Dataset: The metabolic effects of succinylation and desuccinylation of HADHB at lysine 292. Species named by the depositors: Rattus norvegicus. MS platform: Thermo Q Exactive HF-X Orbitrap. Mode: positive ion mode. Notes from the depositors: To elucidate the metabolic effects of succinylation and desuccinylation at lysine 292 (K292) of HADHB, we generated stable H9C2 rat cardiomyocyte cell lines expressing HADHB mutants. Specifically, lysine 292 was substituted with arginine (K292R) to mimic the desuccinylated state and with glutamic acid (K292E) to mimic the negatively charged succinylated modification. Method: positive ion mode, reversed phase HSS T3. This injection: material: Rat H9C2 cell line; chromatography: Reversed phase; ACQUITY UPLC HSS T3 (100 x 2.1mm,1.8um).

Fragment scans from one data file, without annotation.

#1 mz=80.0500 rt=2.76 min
53.039, 1
80.050, 100

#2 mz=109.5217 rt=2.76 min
68.994, 3
72.938, 2
77.002, 7
77.999, 100
86.007, 5
87.005, 73

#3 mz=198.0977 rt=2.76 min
111.985, 23
116.972, 11
132.959, 42
133.960, 15
140.072, 45
150.968, 12
155.974, 38
156.977, 26
175.985, 10
198.097, 100

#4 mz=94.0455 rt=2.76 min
53.039, 3
57.058, 3
62.025, 53
67.055, 15
71.030, 100
71.074, 10
72.028, 5
72.081, 3
82.014, 4
91.055, 3

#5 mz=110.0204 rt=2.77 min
68.994, 2
72.938, 3
77.999, 100
78.999, 3
87.005, 73
88.005, 8

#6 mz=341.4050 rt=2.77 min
129.102, 65
130.065, 100
169.075, 63
170.059, 61
175.119, 60
183.149, 48
198.095, 29
225.064, 28
254.159, 26
293.691, 30

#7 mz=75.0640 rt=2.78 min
74.060, 100
74.097, 1
75.064, 11

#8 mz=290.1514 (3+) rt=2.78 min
61.012, 43
70.066, 80
84.082, 66
104.053, 100
120.081, 48
129.102, 99
130.087, 15
147.113, 23
155.081, 29
448.257, 16

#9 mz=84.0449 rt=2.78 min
54.972, 2
55.055, 7
56.050, 25
82.084, 3
84.045, 100

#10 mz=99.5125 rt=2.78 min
77.999, 70
80.974, 64
81.070, 76
87.005, 70
88.005, 100

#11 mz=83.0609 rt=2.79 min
55.055, 51
56.050, 56
71.029, 14
83.061, 100

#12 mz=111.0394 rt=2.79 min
69.070, 2
72.938, 3
77.999, 77
78.999, 33
79.997, 5
87.005, 58
88.005, 100
89.002, 15
97.010, 8

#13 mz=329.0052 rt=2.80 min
70.066, 10
72.081, 4
84.082, 6
86.097, 5
89.061, 9
90.063, 4
98.985, 100
129.102, 3
136.076, 11
174.992, 4

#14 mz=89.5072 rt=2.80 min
72.045, 100
72.081, 14
72.937, 2
73.048, 3
77.999, 8
87.005, 5

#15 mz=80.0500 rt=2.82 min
53.039, 1
80.050, 100

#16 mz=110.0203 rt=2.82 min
68.994, 2
72.938, 3
77.999, 100
78.999, 4
87.005, 72
88.005, 12

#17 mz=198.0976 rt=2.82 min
111.985, 2
112.079, 4
132.957, 3
140.072, 45
155.974, 2
156.977, 2
198.097, 100

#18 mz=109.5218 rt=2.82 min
68.994, 2
72.937, 3
77.002, 7
78.000, 100
86.007, 5
87.005, 72

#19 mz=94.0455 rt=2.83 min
57.058, 3
62.025, 46
63.023, 3
67.055, 13
71.030, 100
71.074, 8
72.029, 5
80.035, 3
82.014, 4
91.055, 3

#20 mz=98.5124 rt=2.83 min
56.966, 31
71.050, 11
72.938, 14
77.999, 100
80.974, 25
81.070, 17
87.005, 63

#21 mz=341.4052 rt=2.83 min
129.103, 72
130.066, 100
169.077, 63
170.061, 66
175.118, 68
183.148, 54
225.067, 28
226.118, 26
254.163, 29
293.695, 31

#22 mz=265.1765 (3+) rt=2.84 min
70.066, 100
72.081, 37
84.082, 16
86.097, 67
110.072, 71
112.088, 39
114.595, 13
183.125, 16
227.483, 15
228.181, 20

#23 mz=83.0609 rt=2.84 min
55.055, 53
56.050, 72
83.061, 100

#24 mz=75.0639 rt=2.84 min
74.060, 100
74.096, 1
75.064, 10

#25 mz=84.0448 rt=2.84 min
55.055, 7
56.050, 23
72.052, 2
84.045, 100

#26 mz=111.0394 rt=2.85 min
69.070, 2
72.938, 3
77.999, 77
79.000, 35
79.997, 5
87.004, 60
88.004, 100
89.003, 14
97.010, 9
98.962, 2

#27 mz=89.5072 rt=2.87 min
72.045, 100
72.081, 12
72.938, 2
73.048, 3
77.999, 6
87.005, 6

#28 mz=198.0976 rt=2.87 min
111.985, 1
112.078, 3
132.958, 2
140.072, 43
155.974, 2
198.098, 100

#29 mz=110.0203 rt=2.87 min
68.994, 2
72.938, 2
77.999, 100
78.999, 5
87.005, 75
88.005, 16

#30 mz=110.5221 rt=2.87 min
68.994, 3
72.938, 3
77.999, 100
78.999, 11
87.005, 72
88.005, 28
97.010, 2

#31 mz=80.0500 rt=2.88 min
53.039, 1
80.050, 100

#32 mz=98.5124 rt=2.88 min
56.966, 37
71.050, 18
78.000, 100
80.974, 14
81.070, 20
87.005, 88
88.005, 14

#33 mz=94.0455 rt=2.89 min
53.039, 3
57.058, 3
62.025, 43
67.055, 12
71.030, 100
71.074, 8
72.028, 5
80.035, 4
82.014, 3
91.055, 3

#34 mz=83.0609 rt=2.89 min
55.055, 57
56.050, 78
83.061, 100

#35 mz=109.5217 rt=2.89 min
68.994, 2
72.938, 3
77.002, 6
77.999, 100
86.007, 5
87.005, 70

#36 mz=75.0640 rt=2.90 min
74.060, 100
74.097, 1
75.064, 10

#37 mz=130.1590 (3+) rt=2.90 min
57.070, 9
74.097, 12
84.045, 100
84.081, 2
85.049, 3
130.159, 55

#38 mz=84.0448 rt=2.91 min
53.041, 2
55.055, 7
56.050, 22
62.896, 2
84.044, 100

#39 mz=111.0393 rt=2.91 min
69.070, 3
70.942, 2
72.938, 4
77.999, 96
78.999, 32
79.997, 4
87.005, 75
88.005, 100
89.002, 15
97.010, 9

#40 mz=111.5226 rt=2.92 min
69.070, 3
70.958, 3
77.999, 5
78.999, 25
79.997, 8
87.005, 4
88.005, 100
89.002, 28
97.010, 8
98.007, 3

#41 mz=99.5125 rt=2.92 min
71.050, 45
77.999, 71
80.974, 57
81.070, 77
87.004, 74
88.005, 100

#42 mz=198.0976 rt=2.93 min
111.985, 2
112.078, 4
132.958, 2
140.073, 49
155.974, 3
198.098, 100

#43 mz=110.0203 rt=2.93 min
72.938, 2
77.999, 100
78.999, 4
87.005, 74
88.005, 14

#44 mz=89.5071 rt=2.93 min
72.045, 100
72.081, 15
73.048, 3
77.999, 6
87.005, 5

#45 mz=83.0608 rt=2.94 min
54.022, 11
55.055, 34
56.050, 45
83.061, 100

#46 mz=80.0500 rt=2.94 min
53.039, 1
80.050, 100

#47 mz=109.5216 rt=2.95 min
68.994, 2
72.937, 3
77.002, 7
77.999, 100
86.007, 5
87.005, 66

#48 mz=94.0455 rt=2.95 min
57.058, 3
62.025, 47
63.023, 4
67.055, 12
71.029, 100
71.074, 7
72.028, 7
80.035, 3
82.014, 5
91.055, 3

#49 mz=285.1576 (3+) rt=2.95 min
61.012, 26
70.066, 100
84.082, 24
86.097, 19
104.053, 42
110.072, 51
129.102, 12
130.087, 10
251.150, 11
366.177, 10

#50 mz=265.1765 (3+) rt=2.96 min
60.056, 15
70.066, 100
72.081, 28
86.097, 79
110.072, 73
112.088, 40
157.107, 14
183.125, 14
227.483, 17
228.181, 21

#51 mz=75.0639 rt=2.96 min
74.060, 100
74.097, 1
75.064, 10

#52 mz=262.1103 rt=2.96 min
86.006, 36
86.991, 27
95.086, 62
132.011, 100
132.995, 45
137.042, 37
140.106, 39
198.095, 42
216.105, 22
262.110, 58

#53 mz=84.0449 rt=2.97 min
55.055, 7
56.050, 21
84.045, 100

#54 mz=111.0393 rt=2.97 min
69.070, 3
72.938, 4
77.999, 74
78.999, 36
79.997, 4
87.005, 57
88.005, 100
89.002, 13
97.010, 8

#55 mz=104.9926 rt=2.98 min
53.039, 12
58.066, 21
60.045, 5
60.081, 100
61.085, 4
77.039, 17
79.055, 5
87.045, 4
95.050, 44
103.054, 4

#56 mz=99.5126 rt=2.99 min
80.974, 85
81.070, 85
88.005, 100

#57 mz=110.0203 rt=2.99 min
68.994, 2
72.938, 2
77.002, 2
77.999, 100
78.999, 6
87.005, 71
88.005, 13

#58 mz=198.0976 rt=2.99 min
111.985, 3
112.078, 4
116.972, 2
132.958, 6
133.960, 2
140.073, 46
155.974, 4
156.977, 4
157.974, 2
198.098, 100

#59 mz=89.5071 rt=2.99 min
72.045, 100
72.081, 17
73.048, 3
77.999, 5
87.005, 5

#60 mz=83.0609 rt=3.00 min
55.055, 76
56.050, 54
83.061, 100
